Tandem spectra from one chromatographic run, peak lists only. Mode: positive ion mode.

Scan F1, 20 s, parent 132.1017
132.1002 = 999

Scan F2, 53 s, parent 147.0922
65.0337 = 125 | 69.9712 = 105 | 77.0342 = 96 | 80.0491 = 67 | 82.0619 = 77 | 83.1152 = 41 | 86.0105 = 39 | 91.0475 = 99 | 93.0315 = 89 | 93.0683 = 89 | 98.0039 = 77 | 105.0623 = 58 | 106.0606 = 64 | 120.0590 = 39 | 120.0757 = 303 | 121.0780 = 76 | 122.0493 = 72 | 122.0933 = 35 | 131.0590 = 211 | 132.0644 = 999 | 133.0668 = 120 | 145.0691 = 208

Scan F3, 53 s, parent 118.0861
58.0610 = 59 | 59.0698 = 172 | 65.0350 = 85 | 73.0841 = 28 | 75.0220 = 8 | 77.0334 = 20 | 78.0407 = 10 | 90.8980 = 27 | 91.0502 = 192 | 92.0470 = 135 | 93.0290 = 76 | 93.0660 = 46 | 94.0303 = 30 | 94.0582 = 6 | 100.9296 = 19 | 102.0443 = 9 | 103.0523 = 54 | 104.0541 = 14 | 105.0525 = 6 | 118.0823 = 999

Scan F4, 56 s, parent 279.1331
147.0801 = 999 | 148.0815 = 126 | 208.0865 = 16

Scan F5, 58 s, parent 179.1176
70.0525 = 999 | 82.0491 = 297 | 85.0164 = 238 | 119.9753 = 224 | 120.9841 = 305 | 135.0897 = 253 | 136.0918 = 349 | 152.0879 = 279 | 152.9458 = 264 | 153.0822 = 177 | 161.9517 = 414 | 163.0697 = 240

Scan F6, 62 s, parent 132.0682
50.9970 = 672 | 52.0006 = 354 | 54.0068 = 174 | 58.0374 = 366 | 59.0450 = 82 | 61.9871 = 31 | 62.9927 = 157 | 68.0154 = 69 | 68.0781 = 20 | 77.0083 = 999 | 78.0041 = 139 | 78.0137 = 230 | 79.0072 = 27 | 80.0186 = 42 | 89.0107 = 234 | 89.0339 = 21 | 98.0353 = 16 | 104.0183 = 992 | 104.1329 = 13 | 105.0177 = 69 | 106.0329 = 13

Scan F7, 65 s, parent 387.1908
97.0766 = 160 | 130.0540 = 200 | 159.0762 = 509 | 194.0654 = 72 | 201.0062 = 273 | 235.1305 = 291 | 235.1577 = 54 | 250.1138 = 318 | 252.1031 = 77 | 253.1138 = 999 | 255.1201 = 91 | 256.0733 = 310 | 269.1101 = 209 | 311.1163 = 177 | 312.9793 = 203 | 333.1514 = 222 | 343.1213 = 250 | 354.1358 = 290 | 358.1321 = 188

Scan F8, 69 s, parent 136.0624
68.0277 = 141 | 70.0588 = 114 | 79.0506 = 26 | 80.0375 = 43 | 81.9294 = 91 | 82.0610 = 168 | 91.0459 = 999 | 92.0388 = 228 | 96.0695 = 152 | 108.0438 = 143 | 109.0780 = 303 | 110.0513 = 132 | 111.0368 = 152 | 117.0488 = 192 | 119.0229 = 498 | 119.0393 = 203 | 120.0350 = 254 | 122.0720 = 226

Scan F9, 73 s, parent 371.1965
54.9922 = 12 | 57.0061 = 97 | 58.0099 = 13 | 61.0017 = 25 | 69.0062 = 68 | 70.9847 = 18 | 71.0208 = 16 | 71.0553 = 12 | 72.9976 = 11 | 91.0238 = 170 | 92.0250 = 20 | 93.0364 = 11 | 99.0140 = 15 | 123.0457 = 11 | 139.9807 = 12 | 159.0554 = 141 | 160.0589 = 11 | 173.0695 = 17 | 200.0663 = 11 | 204.8741 = 13 | 236.0966 = 21 | 237.1035 = 999 | 238.1057 = 226 | 239.1079 = 14 | 284.0956 = 10

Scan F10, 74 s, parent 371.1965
72.9992 = 189 | 105.8742 = 358 | 132.8319 = 209 | 168.9637 = 129 | 192.0264 = 999 | 198.0169 = 410 | 237.1031 = 266 | 241.0598 = 78 | 302.0746 = 268 | 339.0958 = 279 | 343.0770 = 599 | 354.0964 = 251 | 354.2005 = 136

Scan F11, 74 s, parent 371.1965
60.9991 = 462 | 99.0093 = 653 | 112.0777 = 787 | 121.0283 = 305 | 126.1447 = 113 | 143.0712 = 999 | 179.0813 = 161 | 185.0890 = 708 | 237.1085 = 960 | 238.1047 = 830 | 239.0283 = 134 | 255.9948 = 888 | 257.1476 = 148 | 291.0488 = 692 | 309.0898 = 423 | 314.0733 = 96 | 319.2669 = 670 | 324.0239 = 157 | 339.1184 = 376 | 343.0892 = 316 | 353.0728 = 364 | 353.2974 = 157 | 355.1122 = 639 | 356.1560 = 824

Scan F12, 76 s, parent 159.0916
77.0342 = 14 | 80.0470 = 19 | 81.0393 = 15 | 82.0479 = 8 | 83.0503 = 32 | 89.0353 = 21 | 90.0850 = 14 | 103.0399 = 21 | 106.0625 = 12 | 115.0515 = 10 | 117.0505 = 71 | 118.0571 = 24 | 120.0757 = 10 | 129.0510 = 13 | 130.0646 = 76 | 131.0620 = 22 | 132.0413 = 7 | 132.0772 = 312 | 133.0370 = 11 | 133.0767 = 32 | 134.0546 = 5 | 140.0421 = 21 | 142.0620 = 95 | 159.0890 = 999

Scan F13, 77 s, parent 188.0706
70.0382 = 22 | 84.9970 = 20 | 104.9963 = 17 | 118.0309 = 123 | 130.0311 = 42 | 142.0313 = 71 | 142.9904 = 56 | 144.0525 = 201 | 146.0257 = 999 | 147.0330 = 178 | 148.0356 = 57 | 148.0569 = 77 | 161.0319 = 150 | 161.0454 = 107 | 163.0835 = 34 | 170.0252 = 253 | 174.0286 = 59

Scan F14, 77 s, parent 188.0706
58.8949 = 35 | 60.0556 = 103 | 89.0059 = 62 | 90.0137 = 166 | 91.0243 = 26 | 93.9937 = 95 | 105.0032 = 17 | 114.0043 = 62 | 115.0232 = 333 | 116.0183 = 179 | 118.0311 = 819 | 119.0335 = 175 | 142.0350 = 497 | 143.0375 = 536 | 144.0469 = 319 | 145.0446 = 64 | 146.0260 = 999 | 147.0322 = 196 | 160.0507 = 74 | 161.0413 = 60 | 170.0268 = 488 | 171.0343 = 91 | 173.0686 = 81 | 188.0672 = 162

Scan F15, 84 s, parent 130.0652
60.0760 = 24 | 73.0233 = 6 | 77.0351 = 46 | 86.0559 = 19 | 92.0503 = 11 | 103.0511 = 42 | 104.0516 = 37 | 128.0512 = 13 | 130.0617 = 999

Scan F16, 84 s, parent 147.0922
56.0439 = 7 | 58.0606 = 23 | 77.0336 = 17 | 80.0465 = 31 | 105.0365 = 13 | 106.0586 = 28 | 107.0570 = 28 | 108.0618 = 10 | 118.0590 = 29 | 119.0630 = 59 | 120.0719 = 20 | 121.0010 = 14 | 122.0987 = 12 | 129.0620 = 18 | 131.0544 = 18 | 132.0601 = 9 | 133.0075 = 8 | 147.0883 = 999

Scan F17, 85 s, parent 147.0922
53.0339 = 28 | 53.9439 = 19 | 60.0760 = 10 | 65.0340 = 41 | 77.0336 = 15 | 78.0357 = 31 | 80.0471 = 96 | 81.0512 = 11 | 82.0604 = 23 | 88.0423 = 20 | 91.0517 = 46 | 92.0554 = 85 | 93.0415 = 12 | 93.0591 = 15 | 94.0630 = 18 | 95.0710 = 18 | 102.0838 = 11 | 103.0496 = 12 | 104.0457 = 47 | 105.0384 = 10 | 105.0531 = 18 | 105.0671 = 7 | 106.0670 = 12 | 108.0762 = 13 | 118.0605 = 64 | 119.0638 = 92 | 120.0393 = 31 | 120.0663 = 75 | 129.0566 = 31 | 131.0571 = 93 | 132.0660 = 137 | 133.0347 = 8 | 133.0635 = 22 | 134.0826 = 13 | 145.0733 = 16 | 147.0888 = 999

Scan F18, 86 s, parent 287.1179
70.0600 = 66 | 94.0605 = 38 | 124.0076 = 49 | 135.0545 = 28 | 135.0876 = 138 | 144.0530 = 31 | 144.0780 = 78 | 145.0759 = 59 | 156.0068 = 13 | 158.0174 = 82 | 172.0159 = 64 | 185.0762 = 16 | 199.0896 = 41 | 202.1252 = 66 | 212.1068 = 60 | 213.1008 = 58 | 228.1155 = 29 | 230.0944 = 89 | 233.1239 = 52 | 256.0975 = 209 | 257.1034 = 171 | 258.1097 = 85 | 259.1161 = 82 | 269.0496 = 138 | 269.1048 = 187 | 269.1678 = 40 | 269.2026 = 72 | 270.1017 = 80 | 270.1394 = 301 | 272.1084 = 96 | 287.1176 = 999

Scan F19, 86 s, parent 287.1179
70.0281 = 282 | 91.0495 = 194 | 101.0367 = 434 | 106.0607 = 166 | 107.0447 = 221 | 113.9593 = 214 | 128.0462 = 269 | 130.0628 = 642 | 132.0715 = 377 | 133.0699 = 203 | 140.0535 = 317 | 143.0798 = 203 | 144.0782 = 528 | 146.0591 = 528 | 156.0778 = 691 | 173.0804 = 323 | 186.0872 = 425 | 187.0799 = 270 | 198.0851 = 208 | 203.0701 = 172 | 229.0852 = 535 | 230.0959 = 193 | 231.0916 = 357 | 236.1145 = 300 | 241.0901 = 448 | 244.0947 = 343 | 255.0952 = 449 | 256.1012 = 848 | 256.7842 = 180 | 257.1037 = 999 | 258.1141 = 358 | 267.0832 = 278 | 268.0938 = 494 | 269.1034 = 839 | 272.0878 = 388 | 287.1202 = 429

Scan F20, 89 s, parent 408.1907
55.0694 = 100 | 57.0522 = 133 | 71.0646 = 119 | 78.0595 = 81 | 91.0711 = 139 | 131.0986 = 46 | 146.0827 = 62 | 153.0779 = 64 | 163.1050 = 68 | 168.1025 = 72 | 169.1023 = 49 | 175.1651 = 65 | 176.0944 = 57 | 178.1447 = 53 | 190.0985 = 58 | 208.1000 = 49 | 215.0873 = 58 | 218.0841 = 43 | 222.0926 = 56 | 237.0663 = 62 | 237.0878 = 52 | 247.1447 = 71 | 259.1402 = 47 | 262.1089 = 67 | 262.1571 = 42 | 274.1550 = 999 | 274.2151 = 58 | 275.1579 = 282 | 276.1002 = 58 | 276.1640 = 53 | 281.1499 = 45 | 296.0700 = 42 | 319.0968 = 91 | 348.2425 = 53 | 364.1635 = 75 | 366.1869 = 92

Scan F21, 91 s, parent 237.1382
57.0885 = 209 | 70.0823 = 331 | 79.0716 = 241 | 83.0874 = 274 | 91.0760 = 999 | 93.0884 = 155 | 95.0430 = 352 | 95.1046 = 150 | 97.0853 = 291 | 120.0981 = 227 | 126.1104 = 192 | 133.0848 = 179 | 135.9649 = 127 | 159.1137 = 794 | 160.1175 = 257 | 164.1186 = 220 | 165.1563 = 138 | 167.0986 = 162 | 168.0679 = 286 | 169.0741 = 173 | 170.0398 = 177 | 178.1690 = 160 | 179.1750 = 257 | 180.1743 = 272 | 181.1089 = 162 | 183.1330 = 731 | 191.0917 = 221 | 192.1764 = 211 | 193.1142 = 163 | 193.1582 = 125 | 195.1130 = 159 | 196.0804 = 150 | 196.1682 = 171 | 209.1212 = 158 | 221.1026 = 153 | 221.1871 = 478

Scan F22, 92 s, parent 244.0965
81.0659 = 16 | 86.0949 = 25 | 105.0290 = 24 | 107.0460 = 18 | 111.0795 = 12 | 121.0612 = 11 | 129.1029 = 16 | 132.0949 = 17 | 146.0255 = 10 | 146.1032 = 10 | 160.0450 = 10 | 161.0783 = 16 | 166.9738 = 21 | 170.0928 = 11 | 172.1107 = 23 | 173.0778 = 10 | 174.0910 = 10 | 176.0715 = 12 | 187.0365 = 25 | 188.1040 = 37 | 197.1682 = 29 | 198.1003 = 9 | 198.1221 = 11 | 199.0946 = 18 | 206.0575 = 17 | 216.0788 = 11 | 216.1111 = 15 | 217.0907 = 19 | 217.1261 = 29 | 218.0760 = 12 | 218.1225 = 9 | 218.9738 = 15 | 226.0788 = 30 | 228.0735 = 39 | 229.1329 = 9 | 244.0944 = 999

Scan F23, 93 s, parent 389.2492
97.0593 = 133 | 98.0610 = 128 | 103.0553 = 133 | 104.0484 = 130 | 105.0321 = 419 | 110.0548 = 131 | 119.0660 = 223 | 130.0657 = 314 | 130.9556 = 135 | 144.0397 = 177 | 152.1021 = 132 | 155.0455 = 139 | 160.0276 = 175 | 161.0138 = 135 | 162.0802 = 145 | 163.1051 = 158 | 166.0599 = 145 | 168.0796 = 127 | 177.0359 = 171 | 184.0516 = 134 | 185.1173 = 124 | 216.1301 = 139 | 218.0814 = 175 | 219.0632 = 167 | 219.0838 = 123 | 221.1095 = 127 | 245.1389 = 122 | 256.1025 = 124 | 256.1483 = 160 | 258.0644 = 129 | 259.1022 = 187 | 261.1181 = 135 | 274.0650 = 137 | 331.2010 = 125 | 346.1073 = 199 | 389.2512 = 999

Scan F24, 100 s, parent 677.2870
130.0675 = 59 | 170.0851 = 74 | 203.0610 = 38 | 218.0319 = 77 | 237.1017 = 35 | 255.1624 = 40 | 272.0948 = 91 | 283.1608 = 82 | 285.1939 = 40 | 308.1920 = 33 | 340.0515 = 36 | 348.1157 = 46 | 351.1696 = 64 | 353.1774 = 73 | 361.1198 = 50 | 364.1305 = 90 | 426.0935 = 75 | 429.1371 = 36 | 464.1571 = 97 | 469.1306 = 41 | 483.1417 = 63 | 497.2187 = 301 | 497.2394 = 259 | 498.2278 = 77 | 498.2478 = 58 | 503.1715 = 51 | 506.2680 = 40 | 515.2407 = 999 | 516.2410 = 308 | 516.2955 = 93 | 517.2333 = 104 | 517.3183 = 40 | 551.1646 = 41 | 573.1984 = 43 | 661.2938 = 42 | 677.2795 = 98

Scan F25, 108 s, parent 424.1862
132.1038 = 36 | 140.0722 = 56 | 231.0709 = 40 | 247.0811 = 17 | 249.0689 = 22 | 251.1962 = 10 | 253.1250 = 48 | 266.1638 = 42 | 290.1268 = 23 | 291.1231 = 34 | 291.1422 = 36 | 309.1460 = 11 | 348.1228 = 19 | 378.1652 = 11 | 394.1794 = 18 | 406.1733 = 34 | 407.1302 = 11 | 408.2455 = 10 | 408.2875 = 14 | 408.3546 = 6 | 409.2175 = 47 | 424.1889 = 999

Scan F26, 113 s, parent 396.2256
233.1428 = 14 | 238.0084 = 17 | 238.0450 = 76 | 261.0689 = 38 | 282.1140 = 19 | 316.2691 = 15 | 324.1145 = 23 | 353.0926 = 75 | 354.1109 = 26 | 355.1062 = 163 | 371.1302 = 12 | 378.0771 = 15 | 378.1307 = 23 | 380.3000 = 15 | 381.1184 = 58 | 381.1659 = 35 | 393.9333 = 8 | 396.2231 = 999

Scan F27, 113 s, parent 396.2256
86.0957 = 211 | 139.9992 = 165 | 140.0500 = 183 | 177.0267 = 522 | 182.0585 = 570 | 182.0845 = 397 | 210.0545 = 271 | 212.0891 = 252 | 222.0774 = 223 | 223.1145 = 556 | 238.1250 = 228 | 241.0919 = 471 | 242.1119 = 282 | 250.0380 = 240 | 252.0968 = 196 | 259.0829 = 235 | 269.1071 = 401 | 270.1164 = 300 | 273.1096 = 266 | 293.0288 = 358 | 293.1198 = 371 | 297.0987 = 999 | 297.1133 = 556 | 299.1124 = 325 | 311.1371 = 204 | 321.0903 = 221 | 324.1021 = 152 | 326.1097 = 414 | 335.0872 = 298 | 335.1331 = 174 | 350.0891 = 180 | 351.0880 = 181 | 352.2538 = 189 | 353.1976 = 235 | 362.0933 = 142 | 368.0754 = 483

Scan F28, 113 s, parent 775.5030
518.3720 = 6 | 611.2557 = 11 | 775.5056 = 999

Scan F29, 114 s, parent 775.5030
212.2264 = 8 | 346.1241 = 17 | 379.4371 = 7 | 407.2581 = 6 | 463.1084 = 6 | 474.1863 = 9 | 534.1619 = 22 | 596.2416 = 20 | 597.1489 = 15 | 602.5800 = 7 | 615.4327 = 6 | 635.2242 = 13 | 645.3757 = 34 | 730.4552 = 8 | 752.3440 = 7 | 775.5023 = 999

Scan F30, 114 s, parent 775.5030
97.0286 = 33 | 117.0910 = 24 | 169.1593 = 11 | 281.1608 = 42 | 291.1721 = 20 | 333.1368 = 20 | 368.2895 = 7 | 373.1339 = 10 | 401.1055 = 27 | 432.1169 = 9 | 463.1528 = 8 | 476.1536 = 15 | 500.1806 = 15 | 515.2778 = 15 | 517.3519 = 11 | 600.1740 = 7 | 631.4130 = 13 | 645.4142 = 7 | 662.2605 = 32 | 665.4226 = 17 | 728.1984 = 8 | 746.1620 = 16 | 757.4614 = 10 | 761.2065 = 20 | 761.3237 = 6 | 766.2477 = 7 | 772.0151 = 8 | 775.5051 = 999

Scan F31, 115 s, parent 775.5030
57.0728 = 31 | 95.0889 = 12 | 144.0447 = 15 | 151.1536 = 12 | 155.1175 = 13 | 158.0737 = 20 | 160.0394 = 16 | 236.1448 = 19 | 246.1280 = 27 | 266.1524 = 38 | 275.0870 = 13 | 281.1610 = 26 | 282.1513 = 10 | 292.1358 = 13 | 334.1113 = 21 | 348.1917 = 20 | 367.1962 = 22 | 369.1864 = 23 | 385.2332 = 21 | 390.2782 = 18 | 394.2478 = 19 | 404.2398 = 24 | 418.2784 = 26 | 427.2922 = 11 | 449.1069 = 14 | 459.2412 = 15 | 489.3497 = 14 | 582.4021 = 11 | 617.4244 = 10 | 645.3825 = 12 | 678.5718 = 17 | 731.4639 = 17 | 734.4906 = 31 | 758.4830 = 27 | 758.5208 = 21 | 775.5048 = 999

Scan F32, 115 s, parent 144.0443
59.0748 = 90 | 60.0815 = 75 | 63.0276 = 25 | 68.9963 = 148 | 76.0245 = 82 | 81.0341 = 23 | 84.0809 = 32 | 87.0096 = 53 | 87.0465 = 73 | 88.0492 = 37 | 89.0377 = 222 | 90.0330 = 27 | 91.0566 = 371 | 105.0726 = 73 | 115.0572 = 39 | 116.0526 = 971 | 117.0556 = 194 | 117.0688 = 283 | 118.0631 = 130 | 119.0889 = 46 | 120.0352 = 80 | 120.0787 = 43 | 128.0524 = 117 | 129.0731 = 24 | 131.0750 = 56 | 132.0753 = 37 | 144.0467 = 999

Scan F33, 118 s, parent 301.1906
53.0285 = 51 | 55.0461 = 321 | 60.0689 = 45 | 71.0733 = 36 | 83.0416 = 30 | 91.0422 = 73 | 93.0558 = 51 | 103.0481 = 33 | 105.0580 = 43 | 115.0436 = 175 | 116.0402 = 39 | 117.0449 = 150 | 118.0541 = 71 | 119.0625 = 32 | 130.0545 = 276 | 131.0580 = 49 | 132.0704 = 999 | 133.0763 = 151 | 142.0552 = 245 | 143.0649 = 105 | 144.0735 = 83 | 152.0542 = 76 | 155.0102 = 42 | 156.0653 = 38 | 157.0644 = 56 | 159.0812 = 372 | 160.0855 = 94 | 167.0593 = 42 | 171.0807 = 34 | 182.0668 = 50 | 183.0032 = 32 | 185.0627 = 50 | 199.0696 = 38 | 219.1552 = 49 | 228.0630 = 33 | 288.0300 = 40

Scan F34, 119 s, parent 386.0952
51.0119 = 71 | 75.0150 = 64 | 105.0582 = 539 | 107.0596 = 43 | 111.0265 = 52 | 117.0402 = 66 | 118.0465 = 48 | 152.0298 = 42 | 171.0865 = 94 | 207.0426 = 60 | 208.0455 = 51 | 223.0168 = 256 | 224.0207 = 62 | 224.0588 = 51 | 251.0137 = 450 | 253.0198 = 44 | 266.0659 = 84 | 277.0997 = 43 | 299.0479 = 96 | 300.0646 = 82 | 307.0942 = 80 | 309.0866 = 43 | 312.0706 = 50 | 313.0692 = 78 | 327.0410 = 45 | 333.1184 = 59 | 335.0876 = 187 | 339.0698 = 58 | 340.0729 = 177 | 350.0627 = 48 | 351.0719 = 145 | 366.0534 = 55 | 367.0606 = 332 | 368.0714 = 999 | 369.0773 = 324 | 370.0709 = 167

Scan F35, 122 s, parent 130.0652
51.0185 = 146 | 58.0574 = 98 | 73.0233 = 140 | 77.0341 = 125 | 84.0706 = 70 | 103.0433 = 123 | 105.0617 = 999 | 108.0453 = 101 | 118.0315 = 20

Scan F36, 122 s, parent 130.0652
51.0177 = 67 | 58.0600 = 590 | 59.0693 = 348 | 60.0730 = 221 | 70.0613 = 14 | 73.0220 = 422 | 77.0314 = 738 | 78.0370 = 61 | 79.0477 = 420 | 101.0379 = 30 | 102.0430 = 55 | 103.0476 = 999 | 104.0504 = 181 | 105.0626 = 245 | 117.0484 = 112 | 128.0434 = 250

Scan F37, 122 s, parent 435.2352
82.0158 = 6 | 180.0783 = 5 | 317.1734 = 5 | 359.1588 = 6 | 412.6841 = 7 | 435.2297 = 999

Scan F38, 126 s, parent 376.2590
107.9644 = 235 | 135.0799 = 58 | 142.0679 = 60 | 209.1230 = 107 | 218.1221 = 44 | 346.1010 = 34 | 376.2536 = 999

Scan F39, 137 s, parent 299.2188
69.0741 = 37 | 144.0383 = 49 | 258.1328 = 52 | 282.2690 = 74 | 282.3067 = 92 | 282.7998 = 11 | 299.2200 = 999

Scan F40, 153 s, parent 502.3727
71.0781 = 51 | 85.0919 = 37 | 87.0315 = 46 | 89.0498 = 156 | 90.0495 = 45 | 121.0512 = 101 | 133.0916 = 159 | 145.0911 = 25 | 165.0880 = 139 | 166.0855 = 76 | 177.0978 = 193 | 209.1098 = 74 | 247.1902 = 74 | 253.1291 = 39 | 291.2135 = 162 | 292.2234 = 121 | 315.1655 = 80 | 359.1925 = 600 | 360.0071 = 32 | 361.2021 = 25 | 378.1881 = 48 | 485.3394 = 999 | 485.5754 = 13 | 485.9937 = 25 | 486.3373 = 434 | 487.3436 = 85 | 499.5267 = 20

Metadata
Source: Antarctic bacteria
Acquired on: Agilent QTOF
Sample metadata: treatment: sodium nitroprusside (SNP)
Project: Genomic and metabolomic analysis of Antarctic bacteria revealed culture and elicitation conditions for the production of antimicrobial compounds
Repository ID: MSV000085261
